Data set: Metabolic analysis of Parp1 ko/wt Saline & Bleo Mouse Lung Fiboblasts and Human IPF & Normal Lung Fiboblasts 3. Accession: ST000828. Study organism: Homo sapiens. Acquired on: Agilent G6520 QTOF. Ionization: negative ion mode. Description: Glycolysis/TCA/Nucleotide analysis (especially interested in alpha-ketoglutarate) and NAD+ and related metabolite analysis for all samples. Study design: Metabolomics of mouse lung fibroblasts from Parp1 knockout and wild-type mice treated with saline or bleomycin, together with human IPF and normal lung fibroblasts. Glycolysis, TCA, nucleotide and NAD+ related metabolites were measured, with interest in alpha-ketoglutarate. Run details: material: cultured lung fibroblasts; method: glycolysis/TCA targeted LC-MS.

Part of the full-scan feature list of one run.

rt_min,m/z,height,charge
17.32,241.218,1.0e3,-
17.34,367.086,6.2e2,-
17.34,302.945,6.2e2,-
17.35,300.048,1.7e3,-
17.35,235.991,1.4e3,-
17.35,190.021,9.1e2,-
17.35,74.024,5.8e2,-
17.37,286.971,1.9e3,-
17.37,176.047,7.0e2,-
17.39,198.997,1.7e3,-
17.39,261.055,1.1e3,-
17.39,288.966,1.1e3,-
17.40,194.997,1.6e3,-
17.40,401.023,1.2e3,-
17.40,322.999,1.2e3,-
17.40,264.040,1.0e3,-
17.40,897.019,6.3e2,-
17.40,603.962,5.7e2,-
17.42,176.983,1.1e3,-
17.42,323.002,9.0e2,-
17.42,348.092,7.9e2,-
17.44,316.978,1.4e3,-
17.44,143.106,1.2e3,-
17.44,168.986,1.1e3,-
17.44,348.958,8.5e2,-
17.45,270.967,1.3e3,-
17.45,495.061,1.2e3,-
17.45,489.037,1.2e3,-
17.45,348.086,6.1e2,-
17.47,583.066,1.1e3,-
17.47,387.003,1.1e3,-
17.47,129.021,9.4e2,-
17.47,856.974,9.2e2,-
17.47,519.051,8.7e2,-
17.47,299.004,8.4e2,-
17.47,328.976,6.9e2,-
17.49,134.897,1.1e3,-
17.49,525.068,1.0e3,-
17.49,121.032,7.6e2,-
17.49,336.996,7.3e2,-
17.49,411.003,5.9e2,-
17.50,127.075,1.4e3,-
17.50,307.097,1.2e3,-
17.50,118.944,1.2e3,-
17.50,194.927,1.1e3,-
17.50,378.975,1.0e3,-
17.50,338.977,7.6e2,-
17.52,216.909,1.4e3,-
17.52,446.053,8.6e2,-
17.52,629.058,7.9e2,-
17.53,300.043,1.4e3,-
17.53,726.020,6.1e2,-
17.53,327.980,6.0e2,-
17.55,260.024,1.8e3,-
17.55,305.040,1.4e3,-
17.55,116.971,8.0e2,-
17.55,291.021,6.7e2,-
17.55,254.907,6.3e2,-
17.55,170.942,6.0e2,-
17.55,645.026,6.0e2,-
17.57,784.147,1.6e3,-
17.57,563.067,1.1e3,-
17.57,404.045,9.6e2,-
17.57,1008.006,6.7e2,-
17.57,145.013,6.5e2,-
17.58,348.902,6.7e2,-
17.58,494.045,6.2e2,-
17.58,173.957,6.2e2,-
17.60,644.028,1.8e3,-
17.60,156.988,6.7e2,-
17.60,178.841,6.3e2,-
17.62,431.056,1.5e3,-
17.62,426.079,9.9e2,-
17.62,785.147,6.7e2,-
17.63,134.903,8.6e2,-
17.63,227.199,7.9e2,-
17.63,187.059,7.0e2,-
17.63,609.076,6.7e2,-
17.63,384.974,6.3e2,-
17.65,287.951,7.9e2,-
17.65,198.996,6.9e2,-
17.65,535.037,6.5e2,-
17.67,444.021,1.8e3,1
17.67,978.975,7.6e2,-
17.67,366.924,7.0e2,-
17.67,115.073,6.7e2,-
17.68,603.000,1.4e3,1
17.68,198.955,1.1e3,-
17.68,138.981,7.0e2,-
17.68,246.966,6.0e2,-
17.68,1007.989,5.9e2,-
17.70,305.043,1.1e3,-
17.70,171.137,7.7e2,-
17.70,503.084,5.8e2,-
17.72,261.057,1.3e3,-
17.72,241.214,9.5e2,-
17.73,168.989,1.6e3,-
17.73,184.000,1.0e3,-
17.73,223.021,6.1e2,-
17.75,249.029,1.2e3,-
17.75,285.102,8.9e2,-
17.75,686.092,6.9e2,-
17.77,424.032,1.6e3,-
17.77,419.987,1.4e3,-
17.77,348.069,1.4e3,-
17.77,406.012,1.3e3,-
17.77,502.005,9.1e2,-
17.77,211.125,7.3e2,-
17.77,134.043,6.7e2,-
17.77,235.179,6.5e2,-
17.78,693.116,1.3e3,1
17.78,384.010,8.8e2,-
17.80,421.985,7.9e2,-
17.82,200.987,1.5e3,-
17.82,670.090,1.1e3,-
17.82,328.114,1.1e3,-
17.82,173.955,7.3e2,-
17.82,396.958,6.7e2,-
17.83,368.036,9.5e2,-
17.83,281.248,9.1e2,-
17.85,380.987,1.2e3,-
17.85,210.997,7.9e2,-
17.85,275.090,6.0e2,-
17.88,152.934,7.0e2,-
17.88,146.044,6.7e2,-
17.88,382.985,5.9e2,-
17.90,156.991,7.6e2,-
17.92,401.004,1.1e3,-
17.92,478.981,9.4e2,-
17.92,466.008,7.2e2,-
17.92,458.963,6.0e2,-
17.92,134.047,5.9e2,-
17.93,444.028,1.8e3,-
17.93,227.202,6.4e2,-
17.93,466.012,5.8e2,-
17.95,421.001,1.7e3,-
17.95,114.931,7.4e2,-
17.95,693.969,5.9e2,-
17.97,136.934,9.1e2,-
17.97,338.065,7.9e2,-
17.98,258.921,1.1e3,-
17.98,291.029,8.1e2,-
17.98,223.019,6.9e2,-
18.00,78.959,1.2e3,-
18.00,294.877,7.9e2,-
18.02,312.890,1.8e3,-
18.02,324.944,1.4e3,1
18.02,156.931,1.1e3,-
18.02,176.981,9.1e2,-
18.02,175.946,7.8e2,-
18.02,435.082,6.4e2,-
18.03,176.046,7.5e2,-
18.05,252.922,1.4e3,-
18.05,330.903,9.3e2,-
18.05,314.896,8.7e2,-
18.05,288.948,7.2e2,-
18.05,236.906,6.5e2,-
18.07,176.937,1.5e3,-
18.07,132.867,1.4e3,-
18.07,978.987,5.9e2,-
18.07,236.986,5.8e2,-
18.08,194.942,1.5e3,-
18.08,176.935,1.5e3,-
18.08,241.216,1.0e3,-
18.08,285.098,7.6e2,-
18.10,857.968,9.8e2,-
18.10,178.839,7.6e2,-
18.10,198.916,6.4e2,-
18.10,336.892,5.9e2,-
18.11,236.024,1.2e3,-
18.11,199.172,5.9e2,-
18.13,168.988,8.5e2,-
18.13,272.086,6.2e2,-
18.15,170.901,8.5e2,-
18.15,152.937,7.3e2,-
18.16,234.919,1.0e3,-
18.16,193.052,8.3e2,-
18.18,136.863,7.9e2,-
18.20,588.073,1.3e3,-
18.20,604.067,7.5e2,-
18.20,171.102,6.3e2,-
18.21,171.138,6.6e2,-
18.23,261.062,1.0e3,-
18.23,285.101,9.7e2,-
18.23,156.941,6.6e2,-
18.25,136.935,1.0e3,-
18.26,208.072,6.3e2,-
18.28,156.987,7.2e2,-
18.30,193.056,6.1e2,-
18.31,155.947,6.0e2,-
18.31,248.046,5.9e2,-
18.33,261.058,1.3e3,-
18.33,323.025,8.8e2,-
18.33,1010.022,6.9e2,-
18.36,170.833,9.8e2,-
18.36,281.247,9.0e2,-
18.40,195.905,1.9e3,-
18.40,691.973,1.4e3,-
18.40,649.097,1.1e3,-
18.40,273.882,6.7e2,-
18.40,299.002,6.3e2,-
18.41,256.236,1.7e3,-
18.41,227.200,8.0e2,-
18.41,143.109,5.9e2,-
18.43,192.907,8.2e2,-
18.43,312.908,6.4e2,-
18.43,171.099,5.9e2,-
18.43,137.890,5.8e2,-
18.45,176.894,1.8e3,-
18.45,136.931,1.6e3,-
18.45,633.124,1.4e3,-
18.45,196.904,1.2e3,-
18.45,487.280,7.2e2,-
18.45,253.215,6.1e2,-
18.46,305.059,1.4e3,-
18.46,176.981,9.6e2,-
18.46,174.830,6.0e2,-
18.48,292.892,6.4e2,-
18.50,135.894,1.8e3,-
18.50,116.966,1.2e3,-
18.50,1007.998,7.3e2,-
18.50,234.924,6.4e2,-
18.51,249.032,1.4e3,-
18.51,909.051,5.9e2,-
18.51,255.823,5.7e2,-
18.53,223.018,5.9e2,-
18.56,284.266,1.4e3,-
18.56,285.100,9.7e2,-
18.58,193.053,8.0e2,-
18.60,157.122,1.5e3,-
18.60,172.832,1.1e3,-
18.60,208.070,6.0e2,-
18.63,170.832,1.1e3,-
18.63,193.054,7.3e2,-
18.63,982.396,6.3e2,-
18.63,420.005,6.3e2,-
18.65,172.829,1.2e3,-
18.66,346.125,9.6e2,-
18.68,363.053,1.2e3,-
18.68,133.012,8.4e2,-
18.68,285.094,7.2e2,-
18.69,176.983,9.7e2,-
18.69,168.835,9.4e2,-
18.69,364.887,7.0e2,-
18.69,235.179,6.0e2,-
18.69,400.008,5.9e2,-
18.71,176.841,1.2e3,-
18.71,132.934,9.7e2,-
18.71,479.136,7.8e2,-
18.71,495.112,6.5e2,-
18.71,299.003,6.1e2,-
18.73,130.087,7.6e2,-
18.74,136.935,1.6e3,-
18.74,115.076,8.7e2,-
18.76,227.202,6.5e2,-
18.76,981.769,6.3e2,-
18.78,229.017,1.1e3,-
18.79,178.839,1.8e3,-
18.79,133.009,7.5e2,-
18.79,346.051,6.5e2,-
18.81,288.909,1.6e3,-
18.81,299.008,6.5e2,-
18.81,693.964,5.8e2,-
18.83,142.019,6.0e2,-
18.84,605.996,1.7e3,-
18.84,173.957,1.2e3,-
18.84,248.040,9.3e2,-
18.86,281.245,8.5e2,-
18.86,134.973,6.8e2,-
18.88,230.020,6.1e2,-
18.88,489.277,5.8e2,-
18.89,285.100,9.8e2,-
18.89,229.012,9.7e2,-
18.89,176.045,8.4e2,-
18.89,287.912,6.3e2,-
18.91,984.006,1.3e3,-
18.91,233.923,9.8e2,-
18.91,171.136,8.1e2,-
18.91,303.082,6.2e2,-
18.93,305.022,1.3e3,-
18.93,983.249,6.2e2,-
18.94,116.968,1.2e3,-
18.94,209.936,7.6e2,-
18.94,369.019,6.4e2,-
18.96,172.832,9.4e2,-
18.96,325.012,8.9e2,-
18.96,312.905,7.8e2,-
18.96,287.910,6.7e2,-
18.96,289.069,6.4e2,-
18.99,785.979,1.8e3,-
18.99,387.021,1.8e3,-
18.99,581.957,1.7e3,-
18.99,978.975,1.7e3,-
18.99,882.019,1.6e3,-
18.99,384.995,1.4e3,-
18.99,939.998,1.3e3,-
18.99,1090.041,1.3e3,-
18.99,989.011,1.3e3,-
18.99,223.020,1.1e3,-
18.99,345.012,1.0e3,-
18.99,1010.023,8.9e2,-
18.99,693.972,8.2e2,-
18.99,1046.007,7.5e2,-
18.99,866.005,7.1e2,-
18.99,796.023,7.1e2,-
18.99,709.943,6.5e2,-
18.99,1177.240,6.5e2,-
18.99,1005.010,5.9e2,-
19.01,249.036,1.8e3,-
19.01,348.042,1.4e3,-
19.01,235.177,8.4e2,-
19.01,209.933,7.6e2,-
19.03,274.053,8.4e2,-
19.03,155.946,7.6e2,-
19.03,176.041,6.9e2,-
19.03,1034.994,5.9e2,-
19.04,180.839,9.3e2,-
19.06,258.919,1.5e3,-
19.06,189.039,1.1e3,-
19.06,116.965,1.1e3,-
19.06,270.936,7.1e2,-
19.08,299.005,8.5e2,-
19.08,246.891,7.1e2,-
19.09,136.932,1.4e3,-
19.09,176.842,1.3e3,-
19.09,344.067,6.6e2,-
19.09,171.102,6.3e2,-
19.11,233.926,6.2e2,-
19.13,178.841,1.8e3,-
19.13,276.020,1.0e3,-
19.13,487.286,8.2e2,-
19.14,312.973,1.8e3,-
19.14,192.900,6.2e2,-
19.16,411.075,1.6e3,-
19.16,134.041,6.8e2,-
19.19,296.997,1.4e3,-
19.19,378.990,6.1e2,-
19.19,433.294,5.9e2,-
19.21,193.031,1.7e3,-
19.23,410.078,5.9e2,-
19.24,154.995,9.3e2,-
19.24,152.937,8.6e2,-
19.26,147.029,1.1e3,-
19.26,284.267,8.9e2,-
19.29,136.863,1.7e3,-
19.29,196.035,1.5e3,-
19.29,300.015,1.2e3,-
19.29,983.999,1.0e3,-
19.29,425.091,9.2e2,-
19.29,273.004,6.4e2,-
19.31,271.998,1.6e3,-
19.31,199.043,1.2e3,-
19.31,372.968,1.1e3,-
19.31,417.095,1.1e3,-
19.31,179.029,9.2e2,-
19.31,121.032,8.8e2,-
19.32,411.078,1.6e3,-
19.32,742.066,1.4e3,-
19.32,87.009,1.1e3,-
19.32,152.043,7.8e2,-
19.34,192.956,1.1e3,-
19.34,85.029,9.4e2,-
19.34,299.003,6.9e2,-
19.36,134.036,1.2e3,-
19.37,176.044,9.3e2,-
19.37,171.137,6.3e2,-
19.39,196.036,1.6e3,-
19.39,157.122,1.3e3,-
19.42,117.019,1.2e3,-
19.42,249.032,9.5e2,-
19.42,288.910,7.8e2,-
19.44,136.861,1.8e3,-
19.44,176.840,1.2e3,-
19.44,222.941,1.2e3,-
19.44,116.970,8.1e2,-
19.46,616.981,1.3e3,-
19.46,1176.232,9.9e2,-
19.46,229.011,9.0e2,-
19.46,978.970,6.1e2,-
19.47,984.013,1.1e3,-
19.49,206.966,1.1e3,-
19.49,170.831,1.0e3,-
19.49,601.006,6.4e2,-
19.49,192.902,6.2e2,-
19.51,119.135,9.6e2,-
19.54,168.989,9.0e2,-
19.54,503.269,5.9e2,-
19.56,234.923,7.7e2,-
19.56,129.091,6.9e2,-
19.57,261.056,1.0e3,-
19.57,94.980,8.0e2,-
19.57,241.214,6.6e2,-
19.59,487.283,8.1e2,-
19.59,210.988,8.0e2,-
19.59,121.029,8.0e2,-
19.59,229.010,7.6e2,-
19.59,168.837,7.4e2,-
19.59,312.909,6.6e2,-
19.61,959.973,7.9e2,-
19.62,685.199,1.2e3,1
